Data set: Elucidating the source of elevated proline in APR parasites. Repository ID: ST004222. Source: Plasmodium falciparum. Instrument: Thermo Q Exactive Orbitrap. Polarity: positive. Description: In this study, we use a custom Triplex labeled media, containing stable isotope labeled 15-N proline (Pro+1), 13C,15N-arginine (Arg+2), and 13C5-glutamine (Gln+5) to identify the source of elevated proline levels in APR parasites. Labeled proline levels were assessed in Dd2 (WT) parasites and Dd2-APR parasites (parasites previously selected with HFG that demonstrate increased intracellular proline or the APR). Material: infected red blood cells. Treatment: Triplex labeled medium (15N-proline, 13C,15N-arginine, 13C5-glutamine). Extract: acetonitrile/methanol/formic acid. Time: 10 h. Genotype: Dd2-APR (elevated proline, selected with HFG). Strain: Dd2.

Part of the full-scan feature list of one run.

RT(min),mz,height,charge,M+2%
1.56,149.045,1.6e5,-,-
1.56,463.131,2.0e5,-,-
1.57,421.285,9.6e5,1,-
1.57,445.121,5.7e5,1,-
1.57,167.034,2.1e5,-,-
1.57,344.295,2.0e5,-,-
1.57,72.614,1.0e6,-,-
1.57,172.116,9.5e5,-,-
1.57,670.563,6.2e5,1,16
1.57,297.083,5.3e5,1,-
1.57,70.612,4.1e5,-,-
1.57,72.612,3.1e5,-,-
1.57,379.239,2.6e5,-,-
1.57,167.056,2.0e5,-,-
1.57,420.278,2.0e5,-,-
1.58,335.258,5.7e5,-,-
1.58,72.725,4.5e5,-,-
1.58,363.254,1.9e5,-,-
1.58,154.377,1.8e5,-,-
1.58,403.233,1.7e5,-,-
1.58,261.222,5.4e5,-,-
1.59,700.375,1.1e6,1,-
1.60,698.521,6.8e5,1,-
1.60,656.547,3.9e5,-,-
1.60,116.053,2.8e5,-,-
1.60,505.390,2.7e5,1,-
1.60,521.421,1.8e5,-,-
1.60,283.264,1.7e5,-,-
1.61,279.160,6.1e5,-,-
1.61,257.211,1.5e5,-,-
1.61,251.047,2.6e5,-,-
1.61,309.279,2.3e5,-,-
1.61,236.114,2.0e5,-,-
1.61,369.126,1.7e5,-,-
1.62,343.155,4.5e5,1,-
1.62,205.086,2.7e5,-,-
1.62,269.100,2.7e5,-,-
1.62,199.170,2.5e5,-,-
1.62,105.034,4.1e5,-,-
1.62,255.232,1.5e5,-,-
1.63,123.081,2.0e5,-,-
1.63,183.175,1.7e5,-,-
1.63,327.079,5.4e5,-,-
1.63,269.248,3.0e5,-,-
1.64,358.202,5.8e5,1,-
1.64,528.427,4.2e5,-,-
1.64,365.223,4.0e5,-,-
1.64,493.391,3.5e5,-,-
1.64,315.123,3.0e5,-,-
1.64,651.519,2.9e5,-,-
1.64,663.484,2.2e5,-,-
1.64,365.306,1.8e5,-,-
1.64,241.180,1.7e5,-,-
1.64,323.176,1.7e5,-,-
1.64,467.374,4.1e5,-,-
1.64,495.406,2.4e5,-,-
1.64,526.411,2.3e5,-,-
1.64,171.138,2.1e5,-,-
1.64,323.259,1.7e5,-,-
1.64,309.243,1.6e5,-,-
1.65,492.377,9.2e5,-,-
1.65,299.258,4.4e5,-,-
1.65,646.547,3.3e5,-,-
1.65,553.391,3.1e5,-,-
1.65,714.516,1.8e5,-,-
1.65,305.248,1.8e5,-,-
1.65,488.395,1.7e5,-,-
1.65,161.096,1.7e5,-,-
1.65,384.247,1.6e5,-,-
1.65,693.528,1.6e5,-,-
1.65,502.411,4.9e5,-,-
1.65,608.526,4.9e5,-,-
1.65,475.298,2.4e5,-,-
1.65,730.547,2.2e5,-,-
1.65,479.374,2.2e5,-,-
1.65,589.379,2.0e5,-,-
1.65,475.379,1.6e5,-,-
1.65,395.280,1.6e5,-,-
1.66,429.373,9.0e5,-,-
1.66,245.227,8.9e5,1,-
1.66,595.531,4.9e5,-,-
1.66,641.513,4.8e5,1,-
1.66,311.258,4.3e5,-,-
1.66,285.243,4.1e5,-,-
1.66,282.251,3.4e5,-,-
1.66,530.443,3.3e5,-,-
1.66,230.147,2.7e5,-,-
1.66,639.498,2.5e5,-,-
1.66,207.175,2.3e5,-,-
1.66,551.504,2.1e5,-,-
1.66,413.196,2.0e5,-,-
1.66,377.269,2.0e5,-,-
1.66,627.285,1.9e5,-,-
1.66,529.430,1.8e5,-,-
1.66,83.085,1.8e5,-,-
1.66,157.123,1.8e5,-,-
1.66,336.262,1.7e5,-,-
1.66,259.242,1.6e5,-,-
1.66,524.468,1.6e5,-,-
1.66,631.493,1.5e5,-,-
1.66,544.422,1.1e6,1,-
1.66,147.117,5.9e5,-,-
1.66,507.369,5.6e5,1,-
1.66,621.548,5.2e5,-,-
1.66,519.406,3.4e5,1,-
1.66,445.368,3.4e5,-,-
1.66,327.290,3.4e5,-,-
1.66,624.557,3.0e5,-,-
1.66,503.412,3.0e5,-,-
1.66,325.274,2.6e5,-,-
1.66,111.117,2.5e5,-,-
1.66,604.370,2.4e5,-,-
1.66,591.535,2.3e5,-,-
1.66,623.563,2.3e5,-,-
1.66,705.330,2.3e5,-,-
1.66,145.101,2.2e5,-,-
1.66,453.358,2.0e5,-,-
1.66,411.311,1.8e5,-,-
1.66,363.290,1.7e5,-,-
1.66,205.195,1.7e5,-,-
1.66,586.541,1.7e5,-,-
1.66,652.526,1.7e5,-,-
1.66,465.358,1.7e5,-,-
1.67,643.529,1.0e6,1,-
1.67,549.377,8.8e5,1,-
1.67,615.499,8.4e5,1,-
1.67,572.380,8.3e5,1,-
1.67,383.243,7.3e5,-,-
1.67,161.133,6.3e5,-,-
1.67,135.117,6.0e5,-,-
1.67,659.288,5.3e5,1,-
1.67,243.211,4.9e5,-,-
1.67,245.139,4.8e5,-,-
1.67,200.973,4.4e5,-,-
1.67,175.148,4.4e5,-,-
1.67,149.133,4.3e5,-,-
1.67,386.210,3.8e5,-,-
1.67,95.086,3.4e5,-,-
1.67,203.180,3.0e5,-,-
1.67,481.390,2.8e5,-,-
1.67,397.384,2.8e5,-,-
1.67,594.162,2.8e5,-,-
1.67,215.128,2.7e5,-,-
1.67,361.274,2.6e5,-,-
1.67,333.124,2.3e5,-,-
1.67,219.211,2.3e5,-,-
1.67,165.091,2.3e5,-,-
1.67,75.056,2.3e5,-,-
1.67,165.164,2.3e5,-,-
1.67,633.531,2.2e5,-,-
1.67,70.951,2.2e5,-,-
1.67,177.164,2.2e5,-,-
1.67,439.343,2.1e5,-,-
1.67,671.544,2.1e5,-,-
1.67,159.117,2.1e5,-,-
1.67,92.336,2.1e5,-,-
1.67,191.180,1.9e5,-,-
1.67,512.416,1.9e5,-,-
1.67,495.369,1.9e5,-,-
1.67,593.330,1.9e5,-,-
1.67,97.101,1.8e5,-,-
1.67,247.242,1.8e5,-,-
1.67,173.133,1.8e5,-,-
1.67,423.311,1.7e5,-,-
1.67,359.161,1.7e5,-,-
1.67,613.483,1.6e5,-,-
1.67,563.504,1.6e5,-,-
1.67,399.194,1.6e5,-,-
1.67,75.926,1.5e5,-,-
1.67,279.232,5.6e5,-,-
1.67,399.326,4.7e5,-,-
1.67,477.358,3.7e5,-,-
1.67,189.164,3.7e5,-,-
1.67,565.372,3.5e5,-,-
1.67,626.573,3.5e5,1,-
1.67,81.070,3.4e5,-,-
1.67,664.588,3.4e5,1,-
1.67,163.148,2.9e5,-,-
1.67,151.148,2.9e5,-,-
1.67,430.377,2.8e5,-,-
1.67,661.157,2.6e5,-,-
1.67,233.227,2.5e5,-,-
1.67,257.227,2.4e5,-,-
1.67,525.380,2.4e5,-,-
1.67,425.327,2.3e5,-,-
1.67,584.526,2.1e5,-,-
1.67,627.536,2.1e5,-,-
1.67,616.177,2.0e5,-,-
1.67,217.195,1.9e5,-,-
1.67,461.363,1.8e5,-,-
1.67,533.418,1.7e5,-,-
1.67,549.489,1.6e5,-,-
1.67,451.343,1.6e5,-,-
1.67,405.160,1.6e5,-,-
1.67,227.128,5.4e5,-,-
1.67,182.962,2.5e5,-,-
1.67,137.133,2.4e5,-,-
1.67,409.332,2.1e5,-,-
1.68,671.359,8.4e5,1,-
1.68,645.545,6.4e5,-,-
